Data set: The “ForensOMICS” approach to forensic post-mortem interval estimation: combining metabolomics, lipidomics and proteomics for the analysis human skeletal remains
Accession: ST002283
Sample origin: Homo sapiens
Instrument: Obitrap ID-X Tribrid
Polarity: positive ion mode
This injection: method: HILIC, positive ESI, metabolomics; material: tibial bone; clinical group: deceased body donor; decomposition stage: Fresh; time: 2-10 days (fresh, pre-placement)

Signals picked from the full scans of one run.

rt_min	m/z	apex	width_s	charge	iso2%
10.00	393.1854	6.1e4	5	-	-
10.00	382.2082	5.2e4	10	-	-
10.00	324.9458	5.1e4	6	-	-
10.00	392.1901	4.9e4	8	-	-
10.00	437.2111	4.8e4	5	-	-
10.00	356.1920	4.7e4	5	-	-
10.02	129.0654	1.3e5	3	-	-
10.03	372.1873	9.3e4	5	1	-
10.04	509.2704	5.4e4	6	1	-
10.05	413.2138	4.6e4	4	-	-
10.06	200.1753	1.2e5	4	-	-
10.07	301.1499	8.9e4	4	1	-
10.09	118.0859	2.5e5	4	-	-
10.09	132.0651	2.1e5	8	1	-
10.13	118.0858	2.3e5	3	-	-
10.15	260.1709	5.2e4	4	-	-
10.15	244.1285	7.1e4	6	-	-
10.15	230.1969	5.8e4	4	-	-
10.20	189.1341	2.2e5	5	-	-
10.22	118.0858	3.4e5	4	-	-
10.22	170.1647	1.4e5	3	-	-
10.22	151.0961	9.9e4	135	-	-
10.22	141.9581	5.6e4	5	-	-
10.22	116.0702	5.4e4	10	-	-
10.22	121.9658	4.8e4	55	-	-
10.22	548.7268	4.4e4	5	-	-
10.23	173.0916	1.6e5	4	-	-
10.24	229.1177	1.5e5	5	-	-
10.25	505.8900	4.5e4	36	-	-
10.30	343.2083	8.9e4	3	-	-
10.30	696.4357	5.5e4	66	-	-
10.31	130.1587	3.3e5	11	-	-
10.31	118.0859	2.8e5	8	-	-
10.31	228.1813	2.0e5	3	1	-
10.31	725.5188	1.5e5	44	-	-
10.31	520.3315	1.4e5	26	-	-
10.31	549.4145	1.2e5	79	-	-
10.31	564.3573	1.2e5	48	-	-
10.31	441.2451	6.7e4	3	-	-
10.31	372.2590	6.2e4	3	-	-
10.31	241.2017	5.3e4	5	-	-
10.31	592.7533	4.7e4	3	-	-
10.31	523.0001	4.6e4	3	-	-
10.31	534.0509	4.3e4	4	-	-
10.31	799.5559	4.3e4	2	-	-
10.32	164.0290	9.1e4	6	-	-
10.34	322.1479	8.3e4	5	-	-
10.42	173.4591	7.9e4	3	-	-
10.42	285.1549	7.8e4	5	-	-
10.43	130.1586	2.8e5	2	-	-
10.44	125.9859	2.1e5	31	-	-
10.45	118.0859	2.6e5	7	-	-
10.45	287.2185	4.3e4	7	-	-
10.50	246.1554	8.0e4	4	-	-
10.51	198.0426	9.6e4	4	-	-
10.51	317.1924	4.6e4	3	-	-
10.52	356.1921	6.8e4	5	-	-
10.58	303.8828	7.7e4	5	-	-
10.58	494.8106	4.4e4	7	-	-
10.60	501.2447	4.8e4	4	-	-
10.61	118.0859	2.3e5	4	-	-
10.62	184.9851	1.1e5	3	-	-
10.62	161.9692	5.4e4	2	-	-
10.65	118.0859	2.5e5	9	-	-
10.65	283.1871	1.1e5	3	-	-
10.65	258.1094	7.6e4	4	-	-
10.68	303.8829	1.1e5	2	-	-
10.68	140.9954	4.4e4	5	-	-
10.68	143.9586	4.4e4	5	-	-
10.70	112.0866	1.9e5	3	-	-
10.70	130.0495	5.0e4	6	-	-
10.71	130.1587	2.6e5	10	-	-
10.72	166.0528	1.0e5	7	-	-
10.73	285.2027	2.1e5	4	1	-
10.76	130.1587	2.9e5	3	-	-
10.76	202.1909	6.8e4	4	-	-
10.80	150.0134	4.9e4	6	-	-
10.84	173.4612	7.2e4	6	-	-
10.84	284.2060	5.7e4	6	-	-
10.85	130.1587	2.7e5	6	-	-
10.85	118.0859	2.6e5	5	-	-
10.85	125.9859	2.3e5	10	-	-
10.85	558.2656	5.8e4	4	-	-
10.86	527.4013	9.7e4	33	-	-
10.86	202.1657	8.4e4	6	-	-
10.86	711.5032	6.2e4	30	-	-
10.86	835.5829	4.9e4	5	-	-
10.90	130.1587	2.1e5	3	-	-
10.93	118.0859	2.8e5	6	-	-
10.93	533.7170	4.7e4	3	-	-
10.93	594.4440	4.5e4	4	-	-
10.96	357.2490	7.0e4	5	-	-
10.97	131.1288	5.9e4	3	-	-
10.98	285.2027	5.6e4	3	-	-
10.98	534.0510	4.4e4	3	-	-
11.02	494.8107	4.7e4	6	-	-
11.03	173.4592	5.4e4	4	-	-
11.04	186.1344	4.4e4	5	-	-
11.05	303.8829	8.8e4	24	-	-
11.09	118.0859	2.6e5	13	-	-
11.09	220.1499	9.0e4	7	3	-
11.13	143.9964	9.6e4	67	-	-
11.14	125.9859	2.0e5	3	-	-
11.21	259.1871	6.2e4	7	-	-
11.24	188.1501	2.5e5	5	1	-
11.24	125.9859	2.4e5	7	-	-
11.27	130.1587	2.9e5	10	-	-
11.27	118.0859	2.5e5	8	-	-
11.30	125.9858	2.7e5	2	-	-
11.30	343.8745	5.7e4	60	-	-
11.35	118.0859	2.3e5	5	-	-
11.38	125.9859	2.8e5	5	-	-
11.38	152.9467	5.4e4	128	-	-
11.38	173.4599	5.1e4	2	-	-
11.43	356.9088	4.3e4	24	-	-
11.48	494.8107	7.7e4	2	-	-
11.49	130.1586	3.2e5	15	-	-
11.49	118.0859	2.8e5	4	-	-
11.49	601.9396	7.3e4	9	-	-
11.49	652.4095	6.2e4	31	-	-
11.49	173.4592	4.6e4	3	-	-
11.54	125.9859	3.1e5	10	-	-
11.54	118.0859	2.6e5	2	-	-
11.54	328.2321	7.6e4	20	-	-
11.57	118.0859	2.2e5	4	-	-
11.63	303.8829	7.1e4	3	-	-
11.65	125.9859	2.7e5	9	-	-
11.69	220.9340	1.1e5	137	-	-
11.72	118.0859	2.2e5	6	-	-
11.78	125.9859	2.8e5	7	-	-
11.78	548.3919	4.4e4	10	-	-
11.81	118.0859	2.3e5	8	-	-
11.82	202.2272	7.5e4	6	-	-
11.89	125.9859	3.0e5	11	-	-
11.93	174.1345	9.0e4	5	-	-
12.00	118.0859	2.2e5	5	-	-
12.09	125.9859	3.2e5	8	-	-
12.09	118.0859	2.4e5	8	-	-
12.10	303.8828	8.9e4	2	-	-
12.10	494.8105	6.6e4	2	-	-
12.18	125.9859	3.3e5	4	-	-
12.18	156.0763	4.7e4	15	-	-
12.22	130.1587	2.8e5	16	-	-
12.22	118.0859	2.8e5	7	-	-
12.22	240.1799	5.3e4	23	-	-
12.22	213.2068	4.3e4	7	-	-
12.32	125.9859	3.4e5	3	-	-
12.33	118.0859	2.1e5	2	-	-
12.39	118.0859	2.0e5	3	-	-
12.40	125.9859	2.8e5	5	-	-
12.42	118.0859	1.8e5	2	-	-
12.42	303.8830	7.0e4	4	-	-
12.45	118.0859	2.6e5	3	-	-
12.47	124.0866	7.1e4	3	-	-
12.49	287.8602	4.9e4	25	-	-
12.50	164.9200	9.8e4	17	-	-
12.50	226.8903	4.6e4	8	-	-
12.56	125.9859	3.1e5	5	-	-
12.56	130.1586	2.7e5	23	-	-
12.57	141.9582	4.5e4	3	-	-
12.60	386.8290	7.6e4	13	-	-
12.60	252.9764	6.2e4	6	-	-
12.60	501.8222	5.6e4	7	-	-
12.60	381.8736	1.6e5	7	-	-
12.60	283.9057	6.1e4	7	-	-
12.60	248.0209	5.1e4	6	-	-
12.61	496.8668	4.8e4	5	-	-
12.63	366.9091	9.3e4	10	-	-
12.63	292.9412	6.2e4	14	-	-
12.63	481.9023	5.4e4	7	-	-
12.63	124.0866	4.7e4	2	-	-
12.64	403.8553	5.8e4	10	-	-
12.65	486.8577	5.1e4	10	-	-
12.65	257.9318	4.3e4	10	-	-
12.66	269.9253	4.4e4	13	-	-
12.67	371.8645	6.4e4	15	-	-
12.68	142.9381	1.2e5	25	-	-
12.70	118.0859	3.1e5	21	-	-
12.71	262.8871	1.2e5	15	-	-
12.71	297.8966	5.5e4	16	-	-
12.71	376.8199	4.4e4	11	-	-
12.75	287.8602	4.6e4	18	-	-
12.78	130.1587	2.3e5	33	-	-
12.79	125.9859	3.2e5	12	-	-
12.80	164.9201	6.8e4	17	-	-
12.80	124.0866	5.2e4	3	-	-
12.85	118.0859	2.0e5	4	-	-
12.89	494.8108	2.1e5	2	-	-
12.89	471.7948	1.3e5	2	-	-
12.89	139.9876	1.0e5	2	-	-
12.89	303.8829	8.0e4	4	-	-
12.89	161.9692	5.0e4	4	-	-
12.92	128.0189	2.6e5	3	-	-
12.92	118.0859	1.9e5	2	-	-
12.92	124.0866	8.0e4	4	-	-
12.98	110.0083	2.2e5	14	-	-
12.98	124.0866	8.8e4	4	-	-
12.98	202.9966	8.5e4	16	-	-
12.98	129.0197	5.2e4	13	-	-
12.98	146.0294	4.5e4	9	-	-
13.06	118.0859	1.9e5	10	-	-
13.18	124.0866	2.3e5	2	-	-
13.19	165.9824	4.5e4	4	-	-
13.23	130.1587	2.3e5	3	-	-
13.23	118.0859	2.1e5	9	-	-
13.30	416.2847	5.7e4	4	-	-
13.30	240.1799	4.8e4	6	-	-
13.34	118.0859	2.5e5	6	-	-
13.34	130.1587	2.5e5	15	-	-
13.39	159.9687	7.8e4	14	-	-
13.39	165.9825	7.5e4	9	-	-
13.41	118.0859	2.0e5	5	-	-
13.43	494.8108	8.5e4	12	-	-
13.43	303.8829	7.4e4	17	-	-
13.43	471.7948	6.0e4	8	-	-
13.45	124.0866	2.0e5	2	-	-
13.46	141.9582	2.7e5	14	-	-
13.46	182.9846	1.3e5	14	-	-
13.46	113.9633	7.0e4	8	-	-
13.46	223.9878	4.7e4	3	-	-
13.52	130.1586	2.5e5	3	-	-
13.52	118.0859	2.1e5	10	-	-
13.52	460.3108	4.4e4	3	-	-
13.66	124.0865	1.2e5	3	-	-
13.67	130.1586	2.1e5	13	-	-
13.67	102.9699	9.0e4	5	-	-
13.67	593.9419	7.6e4	5	-	-
13.68	141.9582	3.2e5	5	-	-
13.68	182.9846	1.2e5	5	-	-
13.68	113.9633	8.0e4	4	-	-
13.71	275.8868	6.4e4	28	-	-
13.71	307.9051	5.8e4	29	-	-
13.71	300.9147	5.0e4	27	-	-
13.73	165.9824	6.4e4	4	-	-
13.74	129.9787	8.7e4	23	-	-
13.75	412.8624	1.8e5	16	1	-
13.75	250.9380	1.0e5	14	-	-
13.75	604.7896	8.5e4	9	-	-
13.75	542.8194	8.2e4	13	-	-
13.75	448.8334	6.8e4	9	-	-
13.75	112.9781	6.4e4	22	-	-
13.75	480.8493	5.9e4	32	-	-
13.75	386.8634	4.6e4	40	-	-
13.76	282.9042	3.3e5	40	-	-
13.76	362.8854	2.3e5	13	-	-
13.76	344.8749	2.2e5	13	-	-
13.76	474.8324	2.2e5	12	1	-
13.76	385.9018	1.3e5	12	-	-
13.76	273.9539	1.1e5	14	-	-
13.76	195.9582	7.0e4	44	-	-
13.76	516.8201	6.0e4	6	-	-
13.77	144.9916	6.0e4	23	-	-
13.77	129.9809	5.3e4	22	-	-
13.77	185.0228	5.3e4	26	-	-
13.78	218.9741	1.1e5	48	-	-
13.78	168.0157	6.0e4	22	-	-
13.78	144.9997	5.2e4	24	-	-
13.79	293.8973	8.8e4	31	-	-
13.79	316.9132	6.5e4	33	-	-
13.79	392.8149	4.3e4	15	-	-
13.80	102.9699	1.3e5	25	-	-
13.81	461.8022	6.8e4	13	-	-
13.83	162.0070	8.2e4	32	-	-
13.91	118.0859	1.6e5	9	-	-
13.93	141.9582	3.2e5	8	1	-
13.93	182.9846	1.5e5	7	-	-
13.93	159.9687	1.0e5	8	-	-
13.93	165.9824	8.7e4	5	-	-
13.93	113.9633	7.8e4	7	-	-
13.93	200.9718	4.6e4	8	-	-
14.11	159.9687	1.3e5	2	-	-
14.11	113.9634	7.4e4	2	-	-
14.11	200.9718	5.5e4	2	-	-
14.11	223.9878	5.0e4	4	-	-
14.19	124.0865	2.0e5	2	-	-
14.31	118.0859	1.9e5	9	-	-
14.32	130.1586	2.5e5	41	-	-
14.41	182.9846	1.5e5	8	-	-
14.43	114.0658	9.4e4	63	-	-
14.43	173.4597	7.1e4	2	-	-
14.52	173.4607	5.4e4	2	-	-
14.55	121.9658	7.5e4	256	-	-
14.55	117.1382	5.5e4	2	-	-
14.58	113.9633	6.7e4	3	-	-
14.79	416.2848	4.9e4	6	-	-
14.84	118.0859	2.2e5	11	-	-
14.86	471.7949	5.8e4	4	-	-
14.87	141.9582	3.1e5	8	1	-
14.88	159.9687	9.9e4	16	-	-
14.88	165.9824	4.4e4	19	-	-
14.89	494.8105	6.9e4	4	-	-
